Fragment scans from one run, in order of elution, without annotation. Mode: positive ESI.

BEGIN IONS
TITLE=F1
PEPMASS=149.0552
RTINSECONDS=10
86.055 6
105.031 11
131.999 4
145.988 7
149.058 100
END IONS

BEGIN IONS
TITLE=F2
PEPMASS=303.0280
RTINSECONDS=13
182.972 6
190.989 7
200.972 27
201.971 10
202.968 7
203.983 6
204.096 6
218.983 100
219.982 44
220.981 22
223.995 9
232.930 8
234.958 7
236.920 6
236.954 7
240.958 12
241.953 9
242.000 36
242.998 7
243.996 19
254.959 6
259.974 8
261.004 26
262.008 18
263.966 6
268.964 6
275.071 7
284.950 6
END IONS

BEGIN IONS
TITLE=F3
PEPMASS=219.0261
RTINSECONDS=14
85.024 3
98.971 4
128.067 5
128.999 3
130.089 3
131.009 4
133.084 3
142.047 3
147.015 6
147.063 3
159.010 5
170.035 3
177.011 4
178.031 3
186.015 4
192.043 3
196.137 4
197.038 3
200.043 7
200.092 12
201.098 3
202.110 9
203.036 3
208.070 4
209.048 5
209.088 4
212.064 3
219.027 100
END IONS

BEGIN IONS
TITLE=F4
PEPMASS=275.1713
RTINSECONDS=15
84.075 15
149.069 14
168.066 23
180.104 14
184.053 13
184.112 15
193.056 18
204.097 35
210.125 15
213.122 14
214.106 37
215.037 15
218.081 14
219.053 18
220.098 14
227.041 20
240.086 18
241.080 18
256.077 15
256.119 21
256.146 19
257.163 36
258.104 19
258.134 35
259.129 18
268.085 15
273.116 22
275.169 100
END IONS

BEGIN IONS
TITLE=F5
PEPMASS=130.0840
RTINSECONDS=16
84.038 10
84.076 43
85.009 2
85.086 2
102.049 2
106.983 2
109.029 2
112.082 3
116.062 2
116.984 2
118.029 1
119.015 3
120.023 2
128.021 1
130.083 100
END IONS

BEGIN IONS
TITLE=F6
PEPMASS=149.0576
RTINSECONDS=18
84.039 25
100.947 3
102.050 24
104.046 5
105.029 4
112.088 4
121.065 3
130.049 32
131.052 4
133.030 3
134.019 3
136.021 3
149.058 100
END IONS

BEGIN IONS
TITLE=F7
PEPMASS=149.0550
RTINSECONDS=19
84.040 19
86.991 6
102.053 15
104.013 4
105.031 15
126.069 4
128.983 3
130.048 23
131.045 5
132.002 3
137.024 4
149.058 100
END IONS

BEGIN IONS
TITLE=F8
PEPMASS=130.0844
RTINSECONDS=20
84.077 22
89.895 3
112.083 4
113.089 4
130.083 100
END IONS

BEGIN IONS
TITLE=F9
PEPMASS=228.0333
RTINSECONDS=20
84.956 2
99.040 2
122.091 3
130.086 3
133.012 2
133.073 2
148.029 2
155.081 5
156.978 2
163.025 2
166.007 4
166.081 4
169.101 4
178.062 2
181.096 7
182.024 4
182.086 2
182.133 2
184.103 7
185.983 3
187.032 3
204.016 3
210.027 2
210.054 3
211.011 2
218.123 4
226.108 3
228.032 100
END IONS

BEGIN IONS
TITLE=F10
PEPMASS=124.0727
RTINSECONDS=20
80.042 6
84.958 7
124.073 100
END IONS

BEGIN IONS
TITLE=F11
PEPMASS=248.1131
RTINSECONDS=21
85.024 12
86.098 10
89.018 8
112.016 13
114.093 8
127.035 12
144.067 8
147.097 12
155.109 8
156.096 12
165.056 14
166.082 8
182.022 10
184.091 11
195.062 8
199.076 10
201.121 13
204.037 8
204.113 12
206.155 9
208.102 12
211.084 13
230.048 30
230.098 21
231.053 9
232.035 12
239.066 8
248.115 100
END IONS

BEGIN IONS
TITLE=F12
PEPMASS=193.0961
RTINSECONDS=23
86.001 5
100.070 6
110.090 6
120.958 9
133.048 5
146.023 7
146.056 100
147.053 7
150.087 7
152.067 5
159.022 7
164.991 6
166.030 6
170.105 9
170.870 10
170.956 5
174.055 6
174.992 9
176.059 5
183.037 7
186.964 5
188.928 5
193.095 53
END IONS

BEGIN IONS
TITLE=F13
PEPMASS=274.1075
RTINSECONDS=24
99.042 4
119.050 5
132.999 4
152.069 5
153.065 6
154.008 5
157.084 5
172.030 9
172.058 9
193.108 6
200.070 12
210.001 5
211.046 5
211.089 6
212.127 5
214.991 6
215.097 12
217.109 5
228.086 7
238.070 6
238.107 5
242.125 6
245.108 5
255.102 8
256.084 12
257.109 7
272.113 8
274.106 100
END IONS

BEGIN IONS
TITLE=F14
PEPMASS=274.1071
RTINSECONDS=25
122.088 3
126.053 4
136.074 9
137.059 4
141.015 4
153.052 4
156.074 5
174.068 3
184.000 4
190.984 4
192.062 3
200.070 4
201.081 4
205.102 4
207.014 4
215.094 18
217.038 4
226.087 4
226.126 3
230.156 7
233.143 4
237.057 3
238.072 9
238.126 3
239.020 4
239.063 3
256.105 4
274.109 100
END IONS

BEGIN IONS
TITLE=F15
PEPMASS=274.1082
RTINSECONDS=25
97.023 4
113.006 3
119.047 3
130.048 7
157.054 3
159.025 5
167.048 3
170.912 3
171.065 3
177.054 3
181.115 3
184.051 3
192.063 3
193.133 3
195.068 3
200.063 4
209.047 4
211.061 3
215.094 18
235.982 3
238.088 3
238.149 4
247.055 5
257.157 3
257.200 4
261.041 3
272.124 4
274.108 100
END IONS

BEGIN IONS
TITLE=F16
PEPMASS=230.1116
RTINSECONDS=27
81.028 3
115.087 4
130.074 4
137.069 4
137.104 3
153.048 5
165.055 10
166.056 3
168.993 5
170.082 3
175.077 3
182.077 3
184.109 3
186.024 9
188.869 3
188.993 4
193.093 5
197.031 4
202.110 5
203.060 3
206.034 4
211.063 7
211.105 3
214.088 4
230.114 100
END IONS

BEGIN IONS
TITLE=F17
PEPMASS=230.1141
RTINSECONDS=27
115.083 4
119.082 2
132.014 5
133.047 4
133.068 5
135.033 3
136.923 3
152.071 4
170.098 3
179.017 4
182.068 3
182.944 3
183.066 3
184.022 4
184.098 7
186.975 5
190.071 4
195.064 3
196.046 5
206.120 4
207.007 4
207.095 4
211.087 4
211.109 9
211.141 5
211.914 4
212.100 2
230.113 100
END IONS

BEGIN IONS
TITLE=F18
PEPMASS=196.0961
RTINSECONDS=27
81.064 5
89.055 11
96.041 6
101.039 5
101.057 6
110.050 4
154.935 5
154.969 9
167.078 4
170.036 9
173.041 5
174.090 8
174.970 6
177.988 4
178.098 5
187.984 8
196.094 100
END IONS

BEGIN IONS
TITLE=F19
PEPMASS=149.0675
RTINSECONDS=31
89.055 44
102.051 39
105.035 91
130.006 35
130.082 100
131.999 31
135.015 52
136.019 50
END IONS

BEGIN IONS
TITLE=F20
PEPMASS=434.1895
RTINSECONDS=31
160.097 7
173.064 7
186.099 7
212.113 7
236.081 7
243.008 10
244.946 9
251.037 9
260.089 8
267.183 9
268.964 8
274.191 7
291.182 10
323.153 13
330.146 7
332.132 8
347.164 14
375.178 8
391.026 9
397.169 8
399.084 8
414.083 9
415.167 19
431.199 7
431.670 8
432.163 14
432.225 8
434.188 100
END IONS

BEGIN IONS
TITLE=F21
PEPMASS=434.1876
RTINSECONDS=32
158.071 4
186.087 6
191.089 4
201.072 6
203.022 5
213.136 5
242.035 4
246.078 6
246.117 4
266.108 4
272.093 6
299.083 5
314.166 6
316.115 5
321.162 5
327.086 5
346.651 6
348.137 5
356.027 7
367.014 4
407.197 5
415.137 4
415.219 4
417.154 10
417.252 6
432.189 10
432.234 4
434.191 100
END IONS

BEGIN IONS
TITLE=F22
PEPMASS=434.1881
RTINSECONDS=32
150.091 7
169.095 8
232.095 5
235.061 9
239.094 4
245.079 4
247.061 4
253.083 4
262.058 4
266.069 7
270.090 5
279.090 4
281.066 6
285.052 5
291.188 5
328.962 6
340.668 8
348.175 7
368.082 9
368.225 4
379.057 6
392.077 6
392.172 8
416.166 7
418.197 5
419.213 5
432.163 17
434.192 100
END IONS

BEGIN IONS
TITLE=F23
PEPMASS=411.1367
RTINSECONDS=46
134.958 8
151.062 7
196.072 5
213.122 8
221.043 8
230.106 10
241.027 7
247.104 7
270.009 6
275.048 7
277.128 6
282.091 7
290.076 5
313.012 9
322.094 7
341.228 8
348.155 11
350.151 8
351.093 5
353.079 7
356.906 5
358.154 10
366.852 7
382.989 7
391.133 6
409.126 12
409.158 6
411.135 100
END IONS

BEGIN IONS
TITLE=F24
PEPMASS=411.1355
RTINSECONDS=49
121.058 5
182.203 7
192.998 6
208.074 6
209.030 4
233.075 5
241.122 6
249.067 5
280.073 7
285.107 4
313.046 7
321.112 8
323.118 9
338.173 8
344.118 4
348.183 8
351.114 4
360.185 6
362.991 4
373.092 4
375.107 9
390.257 6
393.127 7
402.146 5
404.988 4
409.164 6
409.194 5
411.141 100
END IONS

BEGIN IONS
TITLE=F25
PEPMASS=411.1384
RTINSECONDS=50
160.100 6
174.873 7
191.115 5
226.090 5
233.073 7
249.084 5
294.124 4
295.136 5
296.128 7
305.071 6
318.036 6
323.959 7
340.337 7
357.098 6
362.123 5
386.924 7
392.181 7
393.128 5
409.159 8
409.191 9
411.137 100
END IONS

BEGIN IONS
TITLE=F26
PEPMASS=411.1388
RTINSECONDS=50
149.059 3
179.151 4
183.125 5
184.120 6
198.025 4
224.051 5
227.106 6
248.071 5
249.092 5
253.017 5
269.114 4
281.186 11
321.103 8
323.108 6
332.000 6
344.976 5
363.020 5
363.220 4
376.141 4
381.011 8
385.038 6
392.099 4
393.115 4
393.136 4
395.049 4
396.140 5
409.101 7
411.139 100
END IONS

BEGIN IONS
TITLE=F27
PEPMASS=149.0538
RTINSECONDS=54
105.030 100
107.944 23
126.996 25
130.048 25
END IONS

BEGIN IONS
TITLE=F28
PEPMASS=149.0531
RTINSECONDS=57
98.998 39
105.031 100
126.062 48
131.999 48
END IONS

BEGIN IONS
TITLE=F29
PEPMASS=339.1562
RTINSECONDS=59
177.084 2
177.100 2
275.135 4
337.106 100
END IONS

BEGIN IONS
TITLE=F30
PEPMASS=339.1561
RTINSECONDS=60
337.105 100
END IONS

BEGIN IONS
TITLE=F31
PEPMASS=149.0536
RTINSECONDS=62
102.965 78
105.034 57
136.931 46
142.981 100
END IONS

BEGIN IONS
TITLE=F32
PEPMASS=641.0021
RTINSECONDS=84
82.939 33
125.094 40
148.056 50
238.067 56
321.059 44
338.091 38
365.134 42
385.182 31
451.068 50
451.271 33
492.115 48
493.178 35
500.095 31
516.478 54
536.604 46
545.365 50
557.777 40
569.953 48
581.895 31
596.006 42
602.029 33
626.135 37
639.243 42
640.993 100
END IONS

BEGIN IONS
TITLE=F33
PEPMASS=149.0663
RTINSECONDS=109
96.982 47
105.031 100
122.020 42
131.002 56
END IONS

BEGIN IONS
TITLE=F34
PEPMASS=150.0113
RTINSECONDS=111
80.043 66
105.031 66
122.015 29
131.999 32
146.987 61
150.011 100
END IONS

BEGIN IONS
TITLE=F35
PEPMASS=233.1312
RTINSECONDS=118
81.026 23
102.049 57
144.069 26
158.920 21
160.992 19
167.037 17
172.954 19
188.073 100
190.090 20
193.996 17
209.067 23
211.116 15
224.077 30
233.135 31
END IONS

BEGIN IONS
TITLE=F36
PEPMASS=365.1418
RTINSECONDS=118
138.050 38
148.067 45
148.088 40
149.986 53
154.072 51
202.990 45
224.108 45
224.931 66
232.079 68
243.126 55
252.181 49
278.177 79
300.052 40
301.103 47
301.141 40
308.079 74
313.059 43
316.072 51
317.103 55
322.136 62
331.103 60
334.030 51
336.994 38
338.017 66
346.123 94
347.111 81
348.930 49
363.168 100
END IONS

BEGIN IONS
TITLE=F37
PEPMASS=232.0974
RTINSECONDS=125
102.063 9
135.081 10
137.095 9
144.943 7
156.103 6
161.087 9
161.106 10
163.002 8
165.017 10
167.099 8
174.983 10
178.055 8
184.951 8
186.089 6
200.086 10
204.059 9
207.953 6
209.060 15
211.781 5
213.073 10
229.932 7
232.096 100
END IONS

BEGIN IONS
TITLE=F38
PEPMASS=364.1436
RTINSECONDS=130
84.075 76
111.038 36
116.071 37
151.095 43
156.090 33
163.043 46
165.058 83
181.049 71
184.132 37
193.061 34
203.089 34
205.019 53
211.119 43
215.069 61
239.029 33
243.098 37
258.109 49
262.109 57
274.153 33
279.105 49
281.099 36
290.109 43
291.059 37
299.040 37
316.172 34
327.136 37
345.148 34
362.167 100
END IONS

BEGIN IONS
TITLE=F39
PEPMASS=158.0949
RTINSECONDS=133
106.992 6
111.110 5
115.046 4
116.977 9
117.060 4
125.001 4
125.956 4
127.952 3
129.066 4
134.023 5
135.942 4
143.070 28
158.094 100
END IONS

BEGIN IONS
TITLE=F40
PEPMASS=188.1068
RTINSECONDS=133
84.078 6
129.061 8
135.022 9
141.050 7
143.043 6
146.061 6
147.969 8
163.940 6
167.067 7
178.058 12
188.107 100
END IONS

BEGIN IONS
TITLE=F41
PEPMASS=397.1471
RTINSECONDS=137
119.046 6
125.056 6
149.026 7
183.117 7
199.179 7
211.105 10
220.052 6
245.089 6
247.062 7
259.088 6
260.101 6
271.091 8
284.162 6
337.102 36
338.104 7
351.154 6
352.203 7
356.102 7
378.127 7
384.133 10
384.163 6
386.000 7
387.141 10
388.661 8
395.094 8
395.133 10
395.191 14
397.149 100
END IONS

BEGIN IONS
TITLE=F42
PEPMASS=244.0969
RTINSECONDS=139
86.091 9
96.038 4
105.059 3
131.048 13
132.046 3
143.105 3
147.108 5
179.109 4
181.087 3
182.060 3
197.125 3
199.074 3
199.183 3
207.103 5
213.059 4
213.154 6
214.055 4
215.074 6
220.135 4
222.068 4
226.097 4
241.849 3
244.097 100
END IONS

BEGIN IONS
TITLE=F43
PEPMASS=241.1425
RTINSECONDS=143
93.066 9
125.022 6
126.050 8
143.105 8
159.966 7
163.081 8
167.122 11
180.064 8
181.089 12
182.050 9
183.052 7
194.082 8
195.122 8
205.121 8
212.137 7
213.080 5
216.968 6
219.018 9
219.047 10
224.126 14
227.082 7
230.166 6
238.006 9
241.142 100
END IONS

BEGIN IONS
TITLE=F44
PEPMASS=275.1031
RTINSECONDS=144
129.068 8
144.075 5
152.943 5
156.079 20
159.063 5
159.091 63
160.097 8
167.090 5
183.933 5
184.074 30
188.071 22
202.086 100
203.087 34
220.117 6
228.055 5
230.084 6
230.136 6
231.119 7
235.095 6
240.070 8
241.054 6
250.072 6
255.117 8
256.129 8
257.100 7
258.073 24
265.076 6
275.105 47
END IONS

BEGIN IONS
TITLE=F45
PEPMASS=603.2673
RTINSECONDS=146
253.111 6
266.102 5
271.028 6
318.115 5
332.145 5
337.104 100
338.106 12
412.119 6
439.158 7
444.166 5
449.698 5
513.013 5
567.209 5
573.565 5
577.845 5
584.281 5
585.246 7
585.276 8
586.258 5
588.168 5
600.153 7
600.192 11
600.243 6
600.342 5
601.182 11
601.237 5
601.265 8
603.262 29
END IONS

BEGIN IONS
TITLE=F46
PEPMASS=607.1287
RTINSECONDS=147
217.133 3
224.072 2
229.110 3
239.137 2
259.093 2
271.028 6
283.139 3
293.015 3
333.170 2
335.125 6
337.104 100
338.108 27
339.111 7
459.071 2
474.173 3
505.207 3
552.490 3
555.508 4
566.291 2
571.110 3
575.831 2
588.211 3
601.191 2
604.211 4
604.269 4
605.159 3
605.232 3
605.282 15
END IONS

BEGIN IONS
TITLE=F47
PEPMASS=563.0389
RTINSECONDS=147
177.053 16
271.033 9
283.148 12
293.012 100
293.150 12
294.022 9
295.015 14
295.117 12
295.151 10
337.105 20
341.183 9
376.094 11
426.096 11
457.136 11
495.145 8
509.586 9
515.172 9
517.193 11
532.729 9
534.675 9
540.172 9
556.932 8
559.195 9
560.202 20
560.261 15
561.204 10
561.234 16
561.282 11
END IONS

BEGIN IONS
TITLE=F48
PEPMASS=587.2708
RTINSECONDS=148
166.977 3
188.101 5
271.033 5
275.174 4
278.087 4
342.152 4
348.098 3
371.107 4
384.174 4
391.160 4
406.159 3
424.140 3
452.216 4
469.193 4
471.223 6
505.551 4
524.730 4
541.287 4
551.724 3
568.213 4
569.260 23
570.272 6
574.200 4
584.182 4
584.230 6
584.290 3
585.234 10
587.269 100
END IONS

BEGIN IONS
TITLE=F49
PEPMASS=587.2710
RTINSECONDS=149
207.073 3
212.039 3
221.154 3
253.081 3
254.139 4
258.146 3
271.064 3
319.107 3
321.069 3
337.106 6
339.212 4
344.111 4
355.227 3
443.225 3
472.171 4
477.219 4
509.237 4
542.269 3
556.246 3
558.015 3
569.260 19
570.260 13
571.237 3
584.223 8
584.681 3
585.246 8
585.307 3
587.272 100
END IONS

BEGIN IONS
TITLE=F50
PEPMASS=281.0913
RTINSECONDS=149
81.028 5
86.095 5
139.118 5
159.094 4
160.024 5
160.070 5
166.022 6
177.103 4
180.083 4
185.107 5
189.117 5
197.832 4
205.115 4
214.091 5
215.029 8
219.104 4
222.084 10
228.103 5
235.112 4
251.126 6
252.122 4
257.081 7
258.031 6
258.133 5
263.113 6
264.163 5
271.098 4
281.093 100
END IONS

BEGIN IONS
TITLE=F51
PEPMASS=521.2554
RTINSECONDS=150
165.128 3
211.086 3
238.141 3
285.112 4
294.074 3
310.192 3
384.142 3
389.097 3
389.141 3
392.170 3
397.202 3
399.211 3
421.174 4
423.121 3
429.193 3
433.138 4
445.109 3
446.136 3
502.177 3
504.181 4
505.159 3
518.232 8
518.268 4
518.806 3
519.143 5
519.237 7
519.282 4
521.255 100
END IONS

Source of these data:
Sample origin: Homo sapiens
MS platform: maXis
Clinical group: healthy
Material: feces
Title: DrugMetabolism
MassIVE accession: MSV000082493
